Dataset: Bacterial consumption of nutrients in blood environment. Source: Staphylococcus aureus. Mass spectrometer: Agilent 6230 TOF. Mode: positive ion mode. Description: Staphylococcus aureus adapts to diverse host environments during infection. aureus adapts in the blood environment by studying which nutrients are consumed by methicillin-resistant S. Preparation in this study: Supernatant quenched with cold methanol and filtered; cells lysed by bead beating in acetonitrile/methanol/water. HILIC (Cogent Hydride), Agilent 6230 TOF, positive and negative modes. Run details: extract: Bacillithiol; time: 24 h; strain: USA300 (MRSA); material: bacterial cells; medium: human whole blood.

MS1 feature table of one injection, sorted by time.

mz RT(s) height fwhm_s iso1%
270.109 939 1.2e4 19 -
287.089 939 1.0e4 8 -
277.177 939 7.9e3 15 -
223.093 940 1.5e4 27 -
246.121 940 1.4e4 13 -
176.042 940 1.3e4 378 -
171.078 940 1.2e4 8 -
121.555 940 8.2e3 53 -
210.099 941 2.0e4 20 -
205.054 941 1.7e4 12 -
293.042 941 8.4e3 13 -
203.060 942 2.3e4 16 -
252.987 942 1.6e4 29 -
322.192 942 1.5e4 67 -
196.089 942 1.4e4 27 -
172.085 942 9.7e3 32 -
248.089 943 1.5e4 105 -
175.030 943 1.5e4 69 -
200.033 943 1.5e4 10 -
250.107 943 1.1e4 23 -
142.073 943 1.1e4 42 -
147.005 943 1.0e4 24 -
173.032 944 3.5e4 240 -
76.033 944 2.1e4 12 -
198.111 944 1.4e4 10 -
232.106 944 1.3e4 35 -
179.541 944 1.2e4 75 -
249.091 944 1.1e4 23 -
337.048 944 9.6e3 17 -
319.140 944 8.4e3 32 -
228.097 945 3.1e4 38 -
215.105 945 2.0e4 47 -
237.103 945 1.6e4 10 -
262.098 945 1.4e4 23 -
222.107 945 1.2e4 32 -
172.088 945 9.4e3 61 -
145.007 945 9.3e3 40 -
277.096 945 9.2e3 32 -
132.073 946 2.6e4 166 -
294.013 946 1.6e4 13 -
149.577 946 1.1e4 154 -
104.058 946 1.1e4 60 -
236.100 946 9.6e3 6 -
185.596 946 8.6e3 31 -
192.065 947 1.4e4 25 -
272.089 947 1.3e4 33 -
232.103 947 1.3e4 59 -
193.086 948 2.2e4 65 -
272.967 948 1.1e4 84 -
216.078 948 9.7e3 12 -
345.013 948 8.0e3 13 -
182.112 949 1.8e4 9 -
113.047 949 9.9e3 56 -
182.071 950 2.0e4 9 -
337.054 950 1.3e4 8 -
352.964 950 9.3e3 25 -
198.113 951 1.4e4 11 -
185.600 951 9.6e3 42 -
394.995 951 8.1e3 23 -
170.070 952 1.2e4 6 -
287.085 952 1.2e4 13 -
327.075 952 8.7e3 13 -
394.991 954 9.2e3 12 -
276.996 954 9.1e3 8 -
362.987 954 8.2e3 8 -
285.091 955 1.2e4 19 -
200.031 956 1.4e4 9 -
188.058 958 1.5e4 32 -
216.073 958 9.8e3 8 -
337.053 960 1.3e4 46 -
271.101 961 1.8e4 7 -
159.011 962 3.1e4 93 -
76.036 962 2.1e4 15 -
198.115 963 1.5e4 7 -
273.075 964 1.1e4 33 -
165.005 965 8.0e3 32 -
188.061 966 1.3e4 9 -
250.106 966 1.1e4 33 -
241.097 967 3.5e4 24 -
192.062 967 1.3e4 17 -
321.028 967 9.3e3 42 -
262.092 968 1.3e4 24 -
171.073 968 1.3e4 33 -
228.100 970 3.0e4 28 -
132.104 970 1.8e4 11 -
178.119 971 1.0e4 24 -
322.185 973 1.5e4 55 -
270.111 973 1.1e4 13 -
115.081 975 1.3e4 12 -
147.006 975 8.6e3 20 -
237.103 978 1.4e4 24 -
182.093 983 1.8e4 13 -
192.065 983 1.3e4 19 -
285.095 983 1.2e4 25 -
198.112 984 1.8e4 23 -
200.028 985 1.6e4 7 -
249.091 986 1.2e4 11 -
216.076 986 9.4e3 24 -
223.090 987 1.5e4 9 -
189.063 987 8.8e3 7 -
